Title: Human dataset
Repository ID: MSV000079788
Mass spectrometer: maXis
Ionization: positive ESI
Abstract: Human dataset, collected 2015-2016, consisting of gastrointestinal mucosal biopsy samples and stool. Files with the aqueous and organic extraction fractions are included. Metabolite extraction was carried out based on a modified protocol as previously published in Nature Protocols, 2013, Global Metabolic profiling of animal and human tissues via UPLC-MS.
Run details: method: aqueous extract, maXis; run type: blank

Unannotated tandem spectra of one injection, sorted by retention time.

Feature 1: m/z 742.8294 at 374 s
mzs: [103.0546,120.0799,127.0532,129.1015,130.0675,130.1076,136.0732,147.1129,159.0900,160.0920,167.1167,169.0769,170.0593,171.0767,175.0887,185.1696,193.0931,201.1219,212.1047,216.0959,231.1087,233.0945,235.1044,240.1356,243.1295,249.1601,272.1237,276.1706,295.0995,302.1066,370.1567,416.2396,514.6177,568.3327,568.8445,622.0225]
intensities: [20,52,23,100,35,22,29,25,75,24,20,18,21,22,17,19,17,17,19,23,16,30,17,20,19,32,26,16,19,30,19,19,17,21,18,23]

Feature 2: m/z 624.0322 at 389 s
mzs: [393.9698,477.9884,540.0052,558.0150,622.0294]
intensities: [3,5,12,5,100]

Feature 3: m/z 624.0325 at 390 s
mzs: [475.9925,477.9887,540.0057,558.0147,622.0294]
intensities: [3,5,13,4,100]

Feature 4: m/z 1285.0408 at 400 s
mzs: [120.0805,129.1013,186.1221,201.1188,215.1413,216.0997,242.1450,259.1042,273.1516,292.1292,356.1414,391.1580,403.1575,468.2437,477.2426,631.4261,698.3977,716.9405,773.4988,823.4976,824.5108,840.3898,889.0249,939.5491,940.5452,953.4727,996.5617,997.0813,998.5463,1039.1104,1047.0959,1047.5925,1048.1106,1095.1232,1104.1412,1104.6433]
intensities: [100,79,25,19,18,30,20,34,22,22,24,22,21,17,21,22,32,29,28,21,23,27,27,31,23,21,23,24,20,17,27,61,35,19,19,18]

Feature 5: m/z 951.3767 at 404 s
mzs: [102.0553,120.0795,129.1011,136.0751,157.0974,182.0990,184.1109,187.0695,187.1422,195.0759,201.1228,207.1112,216.0972,227.0988,227.1188,229.1140,231.1004,234.0591,242.1469,259.1048,260.1352,277.1134,298.1825,346.1452,362.0952,364.1830,373.1528,419.1208,564.2800,620.7156,666.3900,716.4413,824.0089,840.3872,889.5437,940.0345]
intensities: [25,100,92,56,40,23,23,22,32,24,22,24,30,23,30,29,23,24,25,26,21,29,24,22,28,24,22,45,26,21,24,32,35,26,35,24]

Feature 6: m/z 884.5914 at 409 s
mzs: [102.0540,110.0704,120.0800,129.1021,130.0504,136.0743,160.0774,173.1266,187.0695,199.0720,201.1231,205.0987,207.1116,215.1402,216.0977,225.1196,231.1014,233.0593,234.1244,240.1323,242.1474,243.1313,259.1043,277.1205,286.1428,316.1184,356.1472,364.1473,373.1812,533.2744,621.0366,716.4485,716.9441,773.4861,824.0088,824.4271]
intensities: [21,16,100,84,23,18,17,20,17,22,26,20,24,21,55,18,18,16,17,19,21,16,37,21,24,20,23,18,16,16,19,35,32,18,24,17]

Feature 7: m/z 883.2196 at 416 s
mzs: [120.0802,129.1018,136.0771,157.0970,159.0758,166.0614,171.0763,181.0969,183.1088,187.1446,199.0728,207.1135,216.0967,226.1162,231.1093,233.0589,233.0914,234.1240,242.1496,243.1336,258.1014,259.1084,286.1418,287.1010,292.1274,345.1863,364.1468,427.2244,437.2224,524.1763,574.3806,698.4163,708.9182,716.4327,823.4966,832.9832]
intensities: [100,90,53,36,32,24,28,26,36,28,20,26,34,26,25,29,32,26,42,22,26,26,21,24,22,20,22,22,21,23,32,22,25,52,52,26]

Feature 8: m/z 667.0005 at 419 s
mzs: [120.0833,129.1006,129.1274,136.0740,137.0773,158.9606,167.1303,172.1006,213.0843,228.1574,230.1132,237.1335,237.1742,243.0820,266.1639,285.1273,292.0835,314.2053,334.9554,338.2047,393.9673,413.9861,415.9778,459.2286,479.2672,519.9841,537.4708,539.9344,540.0084,558.0226,577.9427,602.0077,622.0273,622.1765,623.0275,624.0322]
intensities: [6,7,6,6,5,5,6,6,5,5,5,7,6,5,5,9,6,5,6,6,5,6,7,5,5,5,7,6,11,7,5,7,100,10,20,5]

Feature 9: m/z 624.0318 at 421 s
mzs: [393.9705,455.9867,475.9919,477.9883,540.0048,558.0153,622.0292]
intensities: [3,3,3,6,11,5,100]

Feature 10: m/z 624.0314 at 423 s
mzs: [393.9693,477.9879,540.0051,558.0153,622.0289]
intensities: [4,5,11,4,100]

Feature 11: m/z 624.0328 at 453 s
mzs: [393.9689,475.9924,477.9886,540.0045,558.0147,622.0290]
intensities: [4,3,5,13,5,100]

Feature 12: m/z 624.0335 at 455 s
mzs: [393.9696,455.9870,475.9934,477.9878,540.0049,558.0151,622.0289]
intensities: [4,3,3,5,11,5,100]

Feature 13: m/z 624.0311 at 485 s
mzs: [393.9691,475.9922,477.9880,540.0046,558.0145,622.0290]
intensities: [3,3,5,13,4,100]

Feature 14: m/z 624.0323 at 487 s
mzs: [393.9695,455.9850,475.9919,477.9879,540.0049,558.0156,622.0289]
intensities: [3,4,4,6,14,5,100]

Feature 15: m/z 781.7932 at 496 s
mzs: [102.0563,120.0802,121.0233,121.0837,129.1003,130.0637,136.0775,142.0404,159.0922,169.0608,187.0711,201.1224,213.0865,216.1363,233.0963,234.1323,235.1248,241.1315,243.1336,244.0894,249.1210,249.1589,281.1674,286.1352,302.1984,334.1342,367.8644,374.1339,416.2563,473.1689,479.2816,501.2652,516.0126,622.0464,668.0106,714.2957]
intensities: [16,100,17,18,67,20,33,17,38,26,19,21,22,20,23,49,17,25,17,19,21,22,17,17,26,19,19,19,19,20,20,21,19,25,17,17]

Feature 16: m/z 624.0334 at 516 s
mzs: [393.9693,475.9931,477.9878,540.0056,558.0153,622.0286]
intensities: [4,3,6,15,5,100]

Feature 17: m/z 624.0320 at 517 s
mzs: [393.9702,475.9913,477.9879,540.0048,558.0148,622.0289]
intensities: [3,3,6,14,5,100]

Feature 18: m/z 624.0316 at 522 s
mzs: [393.9695,475.9934,477.9877,540.0044,558.0152,622.0291]
intensities: [3,3,5,12,5,100]

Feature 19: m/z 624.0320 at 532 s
mzs: [393.9694,415.9713,455.9850,475.9933,477.9884,540.0051,558.0165,622.0292]
intensities: [5,3,3,4,6,16,6,100]

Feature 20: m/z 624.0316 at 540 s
mzs: [393.9695,475.9922,477.9877,540.0054,558.0151,622.0289]
intensities: [3,3,5,12,4,100]

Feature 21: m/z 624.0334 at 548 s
mzs: [393.9700,477.9890,540.0051,558.0151,622.0284]
intensities: [3,6,12,5,100]

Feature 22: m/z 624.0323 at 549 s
mzs: [393.9698,475.9920,477.9885,540.0053,558.0154,622.0289]
intensities: [4,4,6,13,4,100]

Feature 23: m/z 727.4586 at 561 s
mzs: [119.0610,130.0620,132.0783,133.0808,136.0739,177.0011,203.1235,213.1628,226.0787,232.9171,251.1090,259.0839,261.0938,319.2203,341.1615,361.1660,363.0346,381.1931,383.1671,394.7670,412.8929,436.8180,449.1301,468.0029,471.0006,474.7136,511.7812,530.0364,530.7093,626.8270,665.8047,679.1086,681.9502,706.3330,708.3948,727.4556]
intensities: [8,12,8,8,9,9,8,8,11,11,8,8,8,8,11,10,10,9,8,11,8,11,8,8,9,8,9,13,9,10,9,9,8,9,8,100]

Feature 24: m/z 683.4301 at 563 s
mzs: [129.1027,130.0633,131.0637,142.8409,147.1058,169.0582,173.1275,185.0508,185.1671,210.0602,211.1055,237.0184,244.1309,251.1249,285.1377,293.2128,302.2225,305.1982,330.7925,335.1283,352.1344,371.1466,372.2119,372.9333,373.2058,390.8001,416.8649,493.6518,579.3444,588.6006,597.3229,622.0262,637.2816,647.7617,680.3837,683.4340]
intensities: [11,20,10,10,13,10,9,9,11,14,12,9,13,11,12,10,12,10,10,14,11,9,11,9,10,9,9,11,9,10,13,15,9,10,9,100]

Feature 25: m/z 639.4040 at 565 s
mzs: [111.0412,181.0971,196.8466,209.0616,221.8426,247.2027,297.0646,300.0251,301.1338,324.9293,325.2733,330.7706,335.1298,336.8583,338.8120,364.7294,378.1255,381.0999,401.1312,404.7622,439.3516,453.2847,460.8491,483.1089,487.8654,491.8821,507.7420,516.8616,540.0364,551.8239,574.1788,576.1143,609.9222,615.6646,622.0352,639.4060]
intensities: [10,10,9,11,12,9,9,11,12,10,9,9,9,13,9,9,10,10,9,10,11,9,9,10,9,8,12,10,9,10,10,10,10,9,13,100]

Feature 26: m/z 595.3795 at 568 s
mzs: [170.0884,177.1361,178.1163,199.0982,221.1416,257.1391,265.8983,273.9284,294.1257,301.1346,304.1504,307.7873,313.1952,314.1739,320.1209,321.2529,323.2297,324.7682,333.9089,355.8406,362.1225,378.0020,387.0681,428.6927,437.8157,439.7811,446.3206,463.8454,490.8513,491.0847,505.7376,531.0209,535.2985,545.0185,550.9186,595.3804]
intensities: [6,7,7,7,7,8,7,7,6,12,6,7,6,7,8,9,6,6,7,8,7,7,7,6,9,6,6,6,6,7,6,7,9,6,7,100]

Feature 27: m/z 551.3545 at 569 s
mzs: [120.0021,149.0302,154.8847,197.0058,203.0131,215.0928,216.8558,229.9115,235.0212,242.9242,248.9435,268.8431,268.9702,275.1438,276.8048,276.9437,277.2114,283.1407,297.0750,312.8647,325.9299,328.9585,352.0039,352.7427,378.7676,382.1136,417.1653,430.2994,432.1235,433.1864,435.8258,465.2480,494.0069,502.7114,549.0633,551.3539]
intensities: [8,10,7,7,9,7,8,7,8,8,7,8,8,8,8,8,7,8,7,8,8,7,7,8,10,7,7,11,8,7,9,9,11,7,8,100]

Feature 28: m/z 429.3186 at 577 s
mzs: [114.9267,116.9557,123.1184,134.9447,149.0210,157.9923,171.0983,171.1191,187.1087,212.0961,214.8435,250.8823,251.9539,260.8112,261.9135,262.0004,266.8293,271.0605,285.1073,300.0872,315.2387,317.8487,324.3276,340.2478,344.9828,346.1138,348.8929,355.2632,365.7209,375.1898,379.2473,382.9531,383.7471,397.9209,426.6865,429.3170]
intensities: [9,10,10,10,9,9,9,9,8,14,11,9,11,9,9,11,10,10,11,13,9,12,24,9,10,9,9,10,9,9,11,9,10,10,10,100]

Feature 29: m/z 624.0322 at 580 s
mzs: [393.9695,475.9919,477.9893,540.0052,558.0142,622.0289]
intensities: [4,3,5,13,4,100]

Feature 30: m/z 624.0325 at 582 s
mzs: [393.9690,475.9931,477.9883,540.0059,558.0156,622.0292,624.0325]
intensities: [4,3,5,13,4,100,3]

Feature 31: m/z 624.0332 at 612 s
mzs: [393.9689,475.9930,477.9887,540.0049,558.0161,622.0292]
intensities: [4,4,6,15,5,100]

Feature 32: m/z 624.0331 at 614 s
mzs: [393.9698,477.9880,540.0051,558.0162,622.0293]
intensities: [3,5,13,4,100]

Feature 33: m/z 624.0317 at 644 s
mzs: [393.9700,475.9920,477.9878,540.0043,558.0163,622.0287,624.0345]
intensities: [4,3,6,12,4,100,3]

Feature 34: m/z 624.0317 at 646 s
mzs: [393.9698,455.9874,475.9931,477.9881,540.0052,558.0156,622.0288]
intensities: [4,4,4,5,14,4,100]

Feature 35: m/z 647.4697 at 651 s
mzs: [125.0291,168.9650,259.1381,261.0616,261.8329,262.9341,264.9460,280.1289,284.8085,297.1501,301.1382,331.2045,335.1156,351.2455,353.9866,355.9415,359.2456,393.2595,408.7107,409.0845,412.9290,446.7486,485.0418,503.7945,504.3523,504.6604,507.9612,510.5764,513.7749,522.6801,532.4734,562.1865,567.0089,583.4513,584.0565,647.4675]
intensities: [8,8,11,8,10,11,9,9,10,8,12,9,9,10,10,9,9,10,9,10,10,10,8,12,11,9,11,13,9,8,11,8,9,11,8,100]

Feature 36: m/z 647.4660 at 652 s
mzs: [111.0852,129.1003,140.1383,156.0793,173.9965,179.9887,235.0667,251.1029,257.8598,261.1162,264.2735,271.0146,301.1382,310.1560,313.8144,315.9378,327.2336,357.1953,409.9173,418.3188,428.2357,430.4351,448.7803,449.0667,454.1865,477.8628,493.9915,497.6963,537.9643,543.9420,560.6465,578.6265,593.8830,624.5743,644.0151,647.4667]
intensities: [11,10,9,9,12,11,12,11,10,13,11,9,18,10,9,11,11,9,9,9,10,9,12,9,10,12,9,10,13,9,10,9,10,10,10,100]

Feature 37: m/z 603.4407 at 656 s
mzs: [135.9278,149.0238,171.8740,174.9365,175.1258,180.9554,194.9742,209.0789,248.9026,251.8592,265.2536,293.9210,294.9203,295.2003,297.2408,307.0657,310.1420,310.9757,327.2193,327.2552,341.7454,384.7367,388.7357,430.9715,434.7928,437.0256,446.7740,471.7860,497.7451,504.6784,520.6691,526.6917,536.9367,565.1174,601.8784,603.4437]
intensities: [10,8,11,10,10,9,8,9,8,8,9,11,10,11,10,8,8,9,8,11,9,9,11,8,8,9,8,12,9,9,8,8,8,10,10,100]

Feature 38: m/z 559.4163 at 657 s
mzs: [111.0391,121.9632,129.1026,158.9933,215.9258,244.8892,279.0481,285.1375,291.2011,292.9711,296.8317,302.2118,318.7956,319.0725,319.8044,370.9091,372.6990,372.9753,389.4729,393.9683,402.7452,407.7792,418.7459,424.7548,439.7184,448.7173,451.0911,464.0165,479.7986,484.1669,495.0968,513.6671,532.6159,554.0254,554.7649,559.4158]
intensities: [8,7,11,8,7,7,7,7,7,8,7,9,8,10,7,9,7,8,7,10,10,6,7,7,10,7,7,7,8,7,8,8,7,7,8,100]

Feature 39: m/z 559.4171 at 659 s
mzs: [145.0110,183.0310,184.8912,184.9615,189.8733,206.1632,211.1333,215.0359,233.9497,262.9601,295.2039,310.8602,314.9283,317.9693,325.1695,334.1813,366.7976,378.8062,385.2126,390.0184,390.4543,398.2819,404.7583,416.7430,416.8161,421.8471,466.6837,471.9459,474.7266,478.7325,485.7647,500.7255,501.2327,511.2238,511.9026,559.4133]
intensities: [11,13,14,9,9,12,14,9,9,14,12,10,10,10,12,12,9,9,8,11,12,11,10,10,9,8,8,10,11,11,11,9,9,13,8,100]

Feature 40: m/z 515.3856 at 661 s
mzs: [136.0600,159.9925,162.9046,163.0137,170.9892,175.9476,178.9928,199.0028,206.9689,214.9980,221.9079,240.8807,265.0045,299.1033,312.9877,313.8005,314.8437,316.8255,318.8880,327.8634,329.7629,334.9413,341.1065,355.9568,368.3983,370.3581,390.8394,391.7319,402.9129,415.8265,420.1016,424.3740,458.2329,459.3186,512.3076,515.3893]
intensities: [8,9,10,10,8,13,9,9,7,7,9,9,13,7,7,8,10,8,9,7,7,10,8,15,9,8,8,8,10,9,8,12,10,9,7,100]
